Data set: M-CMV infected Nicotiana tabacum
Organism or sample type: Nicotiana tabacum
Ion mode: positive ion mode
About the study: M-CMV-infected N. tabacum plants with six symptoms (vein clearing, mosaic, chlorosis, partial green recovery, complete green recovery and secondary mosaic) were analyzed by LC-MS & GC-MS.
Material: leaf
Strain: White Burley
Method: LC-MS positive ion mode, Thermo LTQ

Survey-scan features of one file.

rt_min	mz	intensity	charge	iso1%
5.11	674.9	1.5e4	-	-
5.11	504.2	5.5e4	1	41
5.11	402.6	2.3e4	-	-
5.11	514.6	1.2e4	-	-
5.11	607.6	1.1e4	-	-
5.11	531.5	1.0e4	-	-
5.11	792.2	1.0e4	-	-
5.12	441.4	2.6e4	-	-
5.12	314.7	2.4e4	-	-
5.12	254.2	1.9e4	-	-
5.12	651.5	1.6e4	-	-
5.12	315.4	1.1e4	-	-
5.12	739.6	1.1e4	-	-
5.12	733.7	1.0e4	-	-
5.13	440.6	4.2e4	-	-
5.13	436.4	3.8e4	-	-
5.13	511.5	3.4e4	-	-
5.13	654.3	2.6e4	-	-
5.13	512.5	1.9e4	1	43
5.13	852.1	5.7e4	1	34
5.13	294.1	5.5e4	-	-
5.13	86.3	4.4e4	-	-
5.13	506.4	3.0e4	-	-
5.13	460.4	2.8e4	-	-
5.13	750.9	2.5e4	-	-
5.13	474.3	2.5e4	-	-
5.13	446.4	2.5e4	-	-
5.13	253.2	2.4e4	-	-
5.13	866.9	2.3e4	-	-
5.13	149.1	2.2e4	-	-
5.13	488.3	2.1e4	-	-
5.13	882.8	1.9e4	-	-
5.13	484.3	1.8e4	-	-
5.13	453.4	1.7e4	-	-
5.13	247.5	1.6e4	-	-
5.13	940.5	1.1e4	-	-
5.13	807.4	1.1e4	-	-
5.13	747.3	1.1e4	-	-
5.14	415.3	5.2e4	1	38
5.14	652.2	5.0e4	1	53
5.14	757.1	4.5e4	-	-
5.14	759.2	3.0e4	-	-
5.14	799.7	2.9e4	1	48
5.14	231.2	2.0e4	-	-
5.14	880.6	1.4e4	-	-
5.14	414.3	1.4e4	-	-
5.14	792.6	1.2e4	-	-
5.14	490.4	1.1e4	-	-
5.14	795.5	1.0e4	-	-
5.15	657.5	5.0e4	1	27
5.15	335.4	4.7e4	1	29
5.15	217.0	4.4e4	-	-
5.15	374.5	2.9e4	-	-
5.15	239.3	2.7e4	-	-
5.15	475.4	1.6e4	-	-
5.15	668.5	1.5e4	-	-
5.15	691.7	1.3e4	-	-
5.15	744.3	1.3e4	-	-
5.15	421.5	1.2e4	-	-
5.15	673.4	3.1e4	-	-
5.15	256.3	1.6e4	-	-
5.15	881.7	1.4e4	-	-
5.15	464.5	1.4e4	-	-
5.15	327.4	1.3e4	-	-
5.16	713.1	3.6e4	1	42
5.16	257.2	3.5e4	-	-
5.16	617.5	2.5e4	-	-
5.16	612.3	2.4e4	1	45
5.16	222.3	1.2e4	-	-
5.16	553.5	1.1e4	-	-
5.17	639.6	4.5e4	-	-
5.17	715.6	2.8e4	1	57
5.17	443.2	1.6e4	-	-
5.17	276.2	1.4e4	-	-
5.17	589.6	1.1e4	-	-
5.17	747.7	1.1e4	-	-
5.17	275.3	2.2e4	-	-
5.17	745.8	1.2e4	-	-
5.17	729.0	1.0e4	-	-
5.17	719.8	1.0e4	-	-
5.18	333.4	6.2e4	-	-
5.18	567.4	2.0e4	-	-
5.18	367.4	1.9e4	-	-
5.18	631.7	1.8e4	-	-
5.18	179.2	1.5e4	-	-
5.18	734.7	1.1e4	1	63
5.18	840.8	1.0e4	-	-
5.18	457.6	1.0e4	-	-
5.19	387.4	4.2e4	1	34
5.19	409.4	4.0e4	1	28
5.19	667.3	3.6e4	-	-
5.19	413.3	2.5e4	-	-
5.19	245.2	2.4e4	-	-
5.19	393.4	1.9e4	-	-
5.19	243.3	1.7e4	-	-
5.19	676.7	1.3e4	1	57
5.19	238.2	1.3e4	-	-
5.19	405.3	1.1e4	-	-
5.19	695.4	1.1e4	-	-
5.19	696.3	1.1e4	-	-
